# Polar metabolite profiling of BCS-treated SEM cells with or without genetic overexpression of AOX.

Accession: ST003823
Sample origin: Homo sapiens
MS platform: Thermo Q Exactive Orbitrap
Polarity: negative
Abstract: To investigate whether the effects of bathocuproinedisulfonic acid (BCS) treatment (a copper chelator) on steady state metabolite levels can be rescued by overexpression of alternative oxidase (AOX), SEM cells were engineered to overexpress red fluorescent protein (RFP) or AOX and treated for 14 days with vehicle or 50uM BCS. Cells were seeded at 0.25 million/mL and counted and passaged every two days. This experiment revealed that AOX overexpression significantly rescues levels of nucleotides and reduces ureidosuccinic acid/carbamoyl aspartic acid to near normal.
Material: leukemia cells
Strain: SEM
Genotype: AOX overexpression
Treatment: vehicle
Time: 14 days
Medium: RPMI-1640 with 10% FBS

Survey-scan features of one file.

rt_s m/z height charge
473 113.061 7.5e4 -
473 199.098 7.1e4 -
475 143.108 8.3e5 -
475 419.068 1.7e5 -
475 74.991 1.3e5 -
475 179.056 1.3e5 -
475 159.066 1.0e5 -
475 578.931 8.6e4 1
475 297.883 7.3e4 -
475 172.142 6.2e4 -
475 295.885 6.0e4 -
476 403.061 1.7e5 -
476 86.025 1.1e5 -
476 116.080 5.9e4 -
477 258.985 1.2e5 -
478 135.045 6.8e4 -
479 111.020 2.3e5 -
479 327.047 1.5e5 1
479 223.028 1.4e5 -
479 351.074 1.2e5 -
479 433.080 9.5e4 -
479 155.108 6.7e4 -
479 96.009 5.9e4 -
481 247.994 1.5e5 -
481 419.988 7.6e4 -
481 153.067 7.1e4 -
482 112.988 7.2e5 -
482 287.052 6.7e5 1
482 202.036 6.5e4 -
482 262.018 6.1e4 -
484 362.040 9.3e5 -
484 380.052 7.0e5 -
484 160.991 5.6e5 -
484 378.049 4.2e5 -
484 353.009 3.5e5 1
484 362.053 3.0e5 -
484 393.049 1.4e5 -
484 96.977 1.3e5 -
484 477.069 1.2e5 -
484 395.064 7.5e4 -
484 249.170 6.8e4 -
484 381.982 5.9e4 -
485 138.986 4.2e5 -
485 157.037 7.1e4 -
486 380.064 6.3e5 1
486 362.993 5.6e5 -
486 586.992 4.8e5 -
486 349.014 4.6e5 1
486 274.000 4.4e5 1
486 260.992 4.0e5 -
486 275.013 3.7e5 -
486 379.069 2.1e5 -
486 625.951 2.0e5 -
486 350.976 1.9e5 -
486 426.070 1.9e5 -
486 321.985 1.6e5 -
486 379.032 1.6e5 -
486 426.937 1.4e5 -
486 584.976 1.3e5 -
486 367.989 1.3e5 -
486 345.027 1.3e5 -
486 302.052 1.3e5 -
486 416.947 1.3e5 -
486 339.056 1.2e5 -
486 377.053 1.2e5 -
486 397.008 1.0e5 -
486 275.979 8.8e4 -
486 518.963 8.5e4 -
486 321.064 8.5e4 -
486 319.048 6.2e4 -
486 347.044 6.1e4 -
486 277.943 6.1e4 -
487 276.987 2.3e5 -
487 305.024 2.1e5 -
487 207.015 1.4e5 -
487 173.093 8.2e4 -
487 374.113 7.5e4 -
488 376.050 1.4e5 -
488 359.048 7.5e4 -
488 117.019 8.7e5 -
488 197.808 3.7e5 -
488 167.021 3.6e5 -
488 291.053 3.3e5 -
488 162.969 2.3e5 -
488 257.041 2.0e5 -
488 367.069 1.8e5 1
488 201.052 1.7e5 -
488 446.990 1.7e5 1
488 173.082 1.5e5 -
488 189.021 1.2e5 -
488 290.056 1.1e5 -
488 395.044 1.1e5 -
488 394.009 8.9e4 -
489 349.039 6.0e5 -
489 369.013 4.9e5 1
489 377.034 1.7e5 -
489 315.033 1.6e5 -
490 71.014 6.3e5 -
490 195.051 3.7e5 -
490 373.062 2.8e5 -
490 199.805 1.9e5 -
490 220.983 1.7e5 -
490 364.059 1.6e5 -
490 421.074 8.9e4 -
490 154.993 7.5e4 -
490 149.045 7.2e4 -
490 365.013 7.1e4 -
491 335.001 8.6e4 -
491 336.062 1.3e6 -
491 365.054 5.5e5 1
491 263.058 5.4e5 -
491 339.074 5.0e5 1
491 380.986 4.6e5 1
491 211.001 4.1e5 -
491 341.018 3.7e5 1
491 329.073 2.7e5 -
491 383.064 2.2e5 -
491 353.036 2.2e5 -
491 329.062 1.3e5 -
491 277.056 1.2e5 -
491 338.078 1.1e5 -
491 418.995 1.0e5 -
491 561.988 9.9e4 -
491 293.068 9.7e4 -
491 243.009 9.6e4 -
491 353.090 7.7e4 -
491 100.987 5.9e4 -
493 195.811 2.9e5 -
493 266.998 1.8e5 -
493 262.062 1.3e5 -
493 354.068 8.3e4 -
493 351.056 8.2e4 -
493 638.997 7.8e4 -
493 507.010 6.3e4 -
493 243.051 6.3e4 -
493 281.028 6.1e4 -
493 405.006 5.9e4 -
494 308.067 1.3e6 -
494 75.009 1.2e6 -
494 213.981 7.2e5 -
494 177.040 7.0e5 -
494 83.014 4.2e5 -
494 299.062 3.3e5 -
494 357.068 2.9e5 1
494 100.012 2.7e5 -
494 271.067 2.4e5 -
494 185.969 2.1e5 -
494 313.023 1.9e5 -
494 101.005 1.5e5 -
494 349.058 1.4e5 -
494 563.042 1.1e5 -
494 132.868 1.1e5 -
494 589.031 1.0e5 -
494 551.980 9.2e4 -
494 326.073 9.2e4 -
494 323.026 8.4e4 -
494 247.026 8.3e4 -
494 289.056 6.7e4 -
494 449.071 6.2e4 -
494 431.057 6.1e4 -
494 535.005 6.0e4 -
495 534.022 7.1e4 -
496 316.991 1.3e6 -
496 350.054 3.2e5 -
496 239.003 2.7e5 -
496 342.980 2.2e5 -
496 127.999 2.2e5 -
496 567.049 2.1e5 1
496 227.006 2.0e5 -
496 161.026 1.8e5 -
496 291.008 1.6e5 -
496 664.986 1.4e5 -
496 351.073 1.3e5 -
496 133.014 1.2e5 -
496 315.057 1.2e5 -
496 366.970 1.0e5 -
496 318.986 1.0e5 -
496 138.002 9.9e4 -
496 512.041 7.2e4 -
496 491.094 7.2e4 -
496 357.031 7.1e4 -
496 277.037 6.8e4 -
496 338.973 6.8e4 -
496 369.067 6.8e4 -
496 435.055 6.1e4 -
497 353.053 1.4e6 1
497 403.556 6.8e4 -
497 112.988 1.1e6 -
497 124.988 3.4e5 -
497 352.070 2.9e5 -
497 241.012 2.5e5 -
497 808.122 2.0e5 -
497 333.062 1.7e5 -
497 343.052 1.6e5 -
497 229.958 1.4e5 -
497 134.987 1.2e5 -
497 643.005 1.2e5 -
497 320.063 1.0e5 -
497 130.998 9.9e4 -
497 217.048 9.6e4 -
